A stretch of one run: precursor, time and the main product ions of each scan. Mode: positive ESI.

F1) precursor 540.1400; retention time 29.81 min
mz 523.166 intens 100
mz 522.375 intens 34
mz 521.347 intens 10
mz 507.108 intens 22
mz 495.429 intens 31
mz 482.369 intens 8
mz 480.451 intens 7
mz 479.476 intens 11
mz 477.391 intens 42
mz 459.474 intens 12

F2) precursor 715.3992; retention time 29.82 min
mz 715.399 intens 100
mz 670.331 intens 2
mz 659.337 intens 15
mz 603.275 intens 34
mz 547.213 intens 8

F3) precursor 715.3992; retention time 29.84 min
mz 670.370 intens 16
mz 659.365 intens 100
mz 603.254 intens 11

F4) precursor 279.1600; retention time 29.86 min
mz 262.049 intens 5
mz 261.088 intens 34
mz 243.216 intens 9
mz 221.176 intens 6
mz 205.066 intens 100
mz 166.996 intens 13
mz 149.001 intens 19

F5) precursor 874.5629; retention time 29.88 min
mz 857.596 intens 9
mz 856.565 intens 46
mz 842.802 intens 9
mz 824.619 intens 7
mz 806.667 intens 7
mz 787.553 intens 25
mz 756.676 intens 8
mz 702.611 intens 24
mz 689.682 intens 100
mz 590.327 intens 7

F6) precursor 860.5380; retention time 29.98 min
mz 773.497 intens 30
mz 677.462 intens 5
mz 675.524 intens 28
mz 653.540 intens 17
mz 207.997 intens 100
mz 184.072 intens 32
mz 120.966 intens 17

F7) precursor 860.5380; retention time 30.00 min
mz 842.680 intens 45
mz 828.596 intens 6
mz 824.636 intens 9
mz 801.304 intens 10
mz 773.617 intens 73
mz 762.666 intens 18
mz 755.625 intens 5
mz 675.566 intens 100
mz 653.542 intens 20
mz 208.004 intens 7

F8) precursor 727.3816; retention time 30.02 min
mz 709.583 intens 13
mz 683.442 intens 5
mz 682.569 intens 6
mz 669.397 intens 100
mz 668.667 intens 10
mz 667.547 intens 5
mz 654.438 intens 30
mz 651.561 intens 5
mz 629.558 intens 31
mz 607.659 intens 15

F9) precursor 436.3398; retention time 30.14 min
mz 436.344 intens 10
mz 363.699 intens 5
mz 360.064 intens 7
mz 252.719 intens 6
mz 251.046 intens 7
mz 210.950 intens 5
mz 149.022 intens 38
mz 100.112 intens 100
mz 98.984 intens 25
mz 95.085 intens 5

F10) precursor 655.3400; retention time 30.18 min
mz 599.393 intens 7
mz 449.190 intens 100
mz 448.186 intens 96
mz 447.184 intens 31
mz 393.128 intens 17
mz 392.122 intens 21
mz 391.120 intens 16
mz 371.270 intens 5
mz 355.278 intens 8
mz 354.243 intens 7

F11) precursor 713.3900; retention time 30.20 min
mz 713.396 intens 100
mz 695.457 intens 77
mz 655.537 intens 92
mz 654.515 intens 17
mz 653.344 intens 15
mz 650.280 intens 14
mz 632.289 intens 13
mz 615.558 intens 62
mz 589.597 intens 18
mz 496.667 intens 13

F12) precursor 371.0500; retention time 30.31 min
mz 355.068 intens 52
mz 353.091 intens 32
mz 328.939 intens 100
mz 311.004 intens 11
mz 294.936 intens 8
mz 259.119 intens 61
mz 241.026 intens 23
mz 194.947 intens 20
mz 146.949 intens 16
mz 129.043 intens 19

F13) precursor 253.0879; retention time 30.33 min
mz 235.160 intens 100
mz 217.231 intens 27
mz 210.997 intens 100
mz 207.183 intens 17
mz 194.984 intens 76
mz 192.985 intens 18
mz 189.121 intens 4
mz 169.023 intens 12
mz 137.126 intens 5
mz 120.995 intens 4

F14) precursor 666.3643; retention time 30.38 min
mz 621.307 intens 100
mz 565.245 intens 13
mz 509.182 intens 40
mz 453.120 intens 10
mz 433.151 intens 7
mz 335.175 intens 10
mz 279.113 intens 9
mz 271.204 intens 7
mz 223.050 intens 4

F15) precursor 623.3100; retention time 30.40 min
mz 623.314 intens 100
mz 435.158 intens 23
mz 434.156 intens 66
mz 433.152 intens 41
mz 378.093 intens 9
mz 377.090 intens 9
mz 321.027 intens 5
mz 244.996 intens 12
mz 148.119 intens 7
mz 147.116 intens 13

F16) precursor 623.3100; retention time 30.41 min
mz 567.383 intens 5
mz 566.368 intens 20
mz 510.290 intens 16
mz 454.217 intens 7
mz 435.209 intens 18
mz 434.237 intens 100
mz 433.261 intens 64
mz 378.180 intens 11
mz 377.181 intens 10
mz 352.249 intens 7

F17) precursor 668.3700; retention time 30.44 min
mz 623.313 intens 100
mz 622.311 intens 14
mz 567.251 intens 8
mz 511.188 intens 27
mz 510.185 intens 16
mz 455.126 intens 6
mz 454.123 intens 5
mz 434.152 intens 6
mz 280.116 intens 5
mz 279.113 intens 5

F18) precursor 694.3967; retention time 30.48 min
mz 677.543 intens 6
mz 676.517 intens 30
mz 675.499 intens 7
mz 636.345 intens 7
mz 631.687 intens 11
mz 622.295 intens 18
mz 621.310 intens 100
mz 613.416 intens 4
mz 551.669 intens 24
mz 509.380 intens 11

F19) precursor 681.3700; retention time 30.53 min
mz 663.535 intens 13
mz 662.729 intens 15
mz 639.469 intens 17
mz 637.870 intens 12
mz 623.228 intens 12
mz 622.323 intens 100
mz 621.473 intens 59
mz 500.572 intens 11
mz 496.496 intens 11
mz 414.128 intens 12

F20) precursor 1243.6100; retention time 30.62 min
mz 1157.377 intens 4
mz 1141.558 intens 4
mz 623.493 intens 25
mz 622.414 intens 100
mz 621.356 intens 70
mz 498.390 intens 5

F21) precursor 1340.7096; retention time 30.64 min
mz 1322.964 intens 11
mz 1253.887 intens 18
mz 1238.864 intens 6
mz 1219.589 intens 8
mz 1024.568 intens 6
mz 908.385 intens 15
mz 880.803 intens 7
mz 834.726 intens 4
mz 720.460 intens 100
mz 719.332 intens 57

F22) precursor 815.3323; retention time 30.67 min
mz 630.550 intens 4
mz 195.035 intens 100
mz 185.076 intens 5
mz 184.072 intens 76
mz 116.967 intens 41

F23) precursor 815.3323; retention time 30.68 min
mz 797.623 intens 8
mz 796.654 intens 9
mz 674.630 intens 4
mz 630.608 intens 75
mz 629.623 intens 50
mz 628.642 intens 6
mz 195.007 intens 100
mz 184.028 intens 17

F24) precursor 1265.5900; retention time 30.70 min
mz 645.312 intens 63
mz 644.293 intens 100
mz 643.349 intens 61

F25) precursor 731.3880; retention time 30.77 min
mz 714.560 intens 16
mz 713.691 intens 74
mz 686.563 intens 13
mz 675.532 intens 12
mz 646.305 intens 18
mz 633.530 intens 41
mz 611.518 intens 10
mz 546.546 intens 18
mz 185.005 intens 14
mz 184.076 intens 100

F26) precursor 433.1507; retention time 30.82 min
mz 433.146 intens 17
mz 377.787 intens 5
mz 377.061 intens 100
mz 320.983 intens 28
mz 279.074 intens 22
mz 244.958 intens 11
mz 222.997 intens 8
mz 215.083 intens 8

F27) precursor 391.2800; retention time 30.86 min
mz 373.278 intens 6
mz 279.138 intens 100
mz 261.077 intens 24
mz 167.003 intens 19
mz 149.008 intens 90
mz 113.078 intens 32

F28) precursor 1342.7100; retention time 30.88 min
mz 1291.447 intens 58
mz 1282.856 intens 100
mz 1256.064 intens 48
mz 1231.896 intens 52
mz 1200.782 intens 54
mz 1113.394 intens 55
mz 838.645 intens 55
mz 722.153 intens 69
mz 721.347 intens 71
mz 719.735 intens 65

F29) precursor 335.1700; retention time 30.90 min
mz 317.166 intens 6
mz 281.108 intens 9
mz 279.116 intens 100
mz 277.118 intens 11
mz 271.188 intens 45
mz 243.137 intens 43
mz 223.010 intens 23
mz 215.116 intens 9
mz 213.141 intens 6

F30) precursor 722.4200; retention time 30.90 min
mz 623.313 intens 6
mz 184.072 intens 10
mz 101.115 intens 29
mz 100.112 intens 100

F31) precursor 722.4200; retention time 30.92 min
mz 705.508 intens 14
mz 704.568 intens 17
mz 659.525 intens 6
mz 624.756 intens 6
mz 623.311 intens 100
mz 622.349 intens 36
mz 621.469 intens 11
mz 579.552 intens 5
mz 537.464 intens 6
mz 184.023 intens 11

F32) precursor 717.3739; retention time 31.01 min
mz 700.466 intens 16
mz 699.509 intens 79
mz 659.443 intens 30
mz 658.460 intens 12
mz 657.425 intens 30
mz 654.318 intens 14
mz 619.602 intens 100
mz 576.514 intens 14
mz 532.299 intens 23
mz 183.995 intens 13

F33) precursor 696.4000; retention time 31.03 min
mz 679.501 intens 36
mz 678.518 intens 74
mz 651.306 intens 100
mz 638.517 intens 30
mz 637.550 intens 27
mz 633.565 intens 50
mz 622.348 intens 38
mz 621.351 intens 93
mz 598.612 intens 50
mz 511.447 intens 84

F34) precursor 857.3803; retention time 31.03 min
mz 801.423 intens 5
mz 770.473 intens 100
mz 769.471 intens 11
mz 745.360 intens 8
mz 486.202 intens 7
mz 485.199 intens 8
mz 466.238 intens 4
mz 369.181 intens 6
mz 207.998 intens 4
mz 184.072 intens 17

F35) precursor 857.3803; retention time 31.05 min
mz 839.516 intens 10
mz 801.460 intens 22
mz 770.530 intens 100
mz 769.536 intens 22
mz 672.573 intens 18
mz 503.269 intens 5

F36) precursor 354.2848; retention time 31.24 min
mz 337.228 intens 36
mz 336.377 intens 10
mz 309.227 intens 5
mz 175.055 intens 70
mz 103.030 intens 100

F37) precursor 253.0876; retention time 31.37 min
mz 236.009 intens 8
mz 235.178 intens 100
mz 217.195 intens 24
mz 211.006 intens 86
mz 207.224 intens 9
mz 195.100 intens 75
mz 193.132 intens 20
mz 179.189 intens 6
mz 169.027 intens 7
mz 151.032 intens 7

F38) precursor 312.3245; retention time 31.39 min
mz 295.161 intens 47
mz 294.210 intens 100
mz 284.265 intens 13
mz 276.329 intens 15
mz 267.990 intens 12
mz 267.035 intens 56
mz 254.133 intens 18
mz 253.219 intens 25
mz 252.097 intens 11
mz 183.047 intens 18

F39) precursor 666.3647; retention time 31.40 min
mz 621.307 intens 100
mz 565.245 intens 13
mz 509.182 intens 41
mz 453.120 intens 9
mz 433.151 intens 6
mz 335.175 intens 9
mz 279.113 intens 9
mz 271.204 intens 7
mz 223.051 intens 5

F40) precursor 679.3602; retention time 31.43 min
mz 662.676 intens 50
mz 661.521 intens 100
mz 660.752 intens 26
mz 646.641 intens 14
mz 642.906 intens 17
mz 634.683 intens 17
mz 623.340 intens 16
mz 619.292 intens 31
mz 616.429 intens 15
mz 581.350 intens 19

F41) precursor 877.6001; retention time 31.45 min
mz 554.356 intens 14
mz 498.291 intens 8
mz 470.225 intens 7
mz 396.210 intens 4
mz 364.185 intens 23
mz 336.190 intens 62
mz 219.173 intens 100
mz 163.111 intens 10

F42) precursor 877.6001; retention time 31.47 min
mz 772.520 intens 14
mz 688.428 intens 27
mz 632.267 intens 49
mz 614.383 intens 13
mz 576.266 intens 100
mz 558.324 intens 30
mz 470.207 intens 65
mz 396.153 intens 42
mz 364.129 intens 22
mz 219.128 intens 28

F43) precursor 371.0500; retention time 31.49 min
mz 355.126 intens 21
mz 353.209 intens 29
mz 329.035 intens 100
mz 311.061 intens 12
mz 295.102 intens 13
mz 259.149 intens 60
mz 241.166 intens 17
mz 195.024 intens 24
mz 146.974 intens 16
mz 129.031 intens 18

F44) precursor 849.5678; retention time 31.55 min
mz 660.399 intens 6
mz 554.356 intens 7
mz 498.292 intens 11
mz 470.226 intens 10
mz 442.227 intens 5
mz 364.185 intens 29
mz 336.190 intens 47
mz 219.173 intens 100
mz 184.073 intens 7
mz 163.111 intens 21

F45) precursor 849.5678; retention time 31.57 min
mz 832.619 intens 46
mz 776.422 intens 76
mz 720.500 intens 25
mz 688.437 intens 29
mz 632.268 intens 53
mz 614.479 intens 67
mz 576.314 intens 98
mz 558.325 intens 100
mz 470.250 intens 43
mz 396.235 intens 45

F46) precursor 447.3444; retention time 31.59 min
mz 431.093 intens 63
mz 430.462 intens 9
mz 429.288 intens 20
mz 391.235 intens 11
mz 307.260 intens 34
mz 289.166 intens 100
mz 148.997 intens 6
mz 141.055 intens 90

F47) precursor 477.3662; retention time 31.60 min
mz 434.093 intens 89
mz 421.146 intens 73
mz 414.741 intens 75
mz 255.119 intens 90
mz 218.791 intens 87
mz 170.880 intens 72
mz 158.099 intens 79
mz 151.838 intens 80
mz 137.058 intens 76
mz 123.116 intens 100

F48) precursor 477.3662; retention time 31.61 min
mz 460.307 intens 53
mz 459.413 intens 100
mz 435.222 intens 14
mz 433.185 intens 16
mz 432.375 intens 34
mz 431.734 intens 21
mz 421.297 intens 15
mz 419.214 intens 20
mz 417.294 intens 15
mz 403.353 intens 19

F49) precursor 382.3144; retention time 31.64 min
mz 365.293 intens 9
mz 364.285 intens 38
mz 337.271 intens 28
mz 319.165 intens 4
mz 175.071 intens 42
mz 103.048 intens 100

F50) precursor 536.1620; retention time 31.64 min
mz 415.035 intens 47
mz 359.027 intens 15
mz 344.975 intens 26
mz 341.017 intens 10
mz 299.060 intens 100
mz 281.050 intens 82
mz 223.062 intens 11
mz 221.083 intens 12
mz 167.054 intens 12
mz 149.044 intens 59

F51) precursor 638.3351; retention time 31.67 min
mz 582.242 intens 100
mz 581.240 intens 14
mz 526.180 intens 36
mz 525.175 intens 11
mz 470.117 intens 4
mz 394.088 intens 8
mz 393.084 intens 9
mz 337.022 intens 4

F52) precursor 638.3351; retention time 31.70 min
mz 621.353 intens 16
mz 620.681 intens 6
mz 593.431 intens 6
mz 582.261 intens 100
mz 581.258 intens 15
mz 575.599 intens 4

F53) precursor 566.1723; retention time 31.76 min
mz 548.504 intens 15
mz 547.659 intens 5
mz 530.601 intens 5
mz 521.091 intens 100
mz 510.203 intens 14
mz 509.308 intens 5
mz 503.457 intens 5
mz 372.066 intens 7
mz 298.912 intens 7
mz 281.173 intens 5

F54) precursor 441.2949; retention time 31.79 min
mz 424.353 intens 57
mz 423.344 intens 95
mz 396.353 intens 100
mz 385.393 intens 57
mz 381.265 intens 35
mz 315.267 intens 67
mz 301.258 intens 45
mz 283.215 intens 84
mz 269.236 intens 81
mz 129.104 intens 36

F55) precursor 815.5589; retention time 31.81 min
mz 799.531 intens 7
mz 798.643 intens 19
mz 644.516 intens 10
mz 631.581 intens 100
mz 630.612 intens 6
mz 481.348 intens 7
mz 462.271 intens 7
mz 461.199 intens 10
mz 337.234 intens 40
mz 183.985 intens 10

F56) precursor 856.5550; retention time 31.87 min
mz 769.470 intens 100
mz 485.201 intens 10
mz 465.233 intens 6
mz 184.072 intens 21

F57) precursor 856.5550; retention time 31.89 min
mz 838.577 intens 7
mz 770.532 intens 7
mz 769.510 intens 100
mz 671.506 intens 33

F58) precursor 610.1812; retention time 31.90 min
mz 418.994 intens 7
mz 415.034 intens 9
mz 400.983 intens 13
mz 355.068 intens 100
mz 299.060 intens 20
mz 285.008 intens 37
mz 281.050 intens 17
mz 239.094 intens 12
mz 221.083 intens 30
mz 149.044 intens 19

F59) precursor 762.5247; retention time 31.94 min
mz 744.715 intens 6
mz 621.514 intens 29
mz 577.555 intens 100
mz 184.012 intens 11

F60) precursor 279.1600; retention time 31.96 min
mz 261.206 intens 39
mz 243.260 intens 6
mz 223.122 intens 5
mz 205.038 intens 100
mz 167.058 intens 12
mz 149.053 intens 22

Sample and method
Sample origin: Mus musculus
Instrument: LTQ Orbitrap Velos
Method: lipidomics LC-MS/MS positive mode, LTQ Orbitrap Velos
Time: 4 days
Material: lung
Project: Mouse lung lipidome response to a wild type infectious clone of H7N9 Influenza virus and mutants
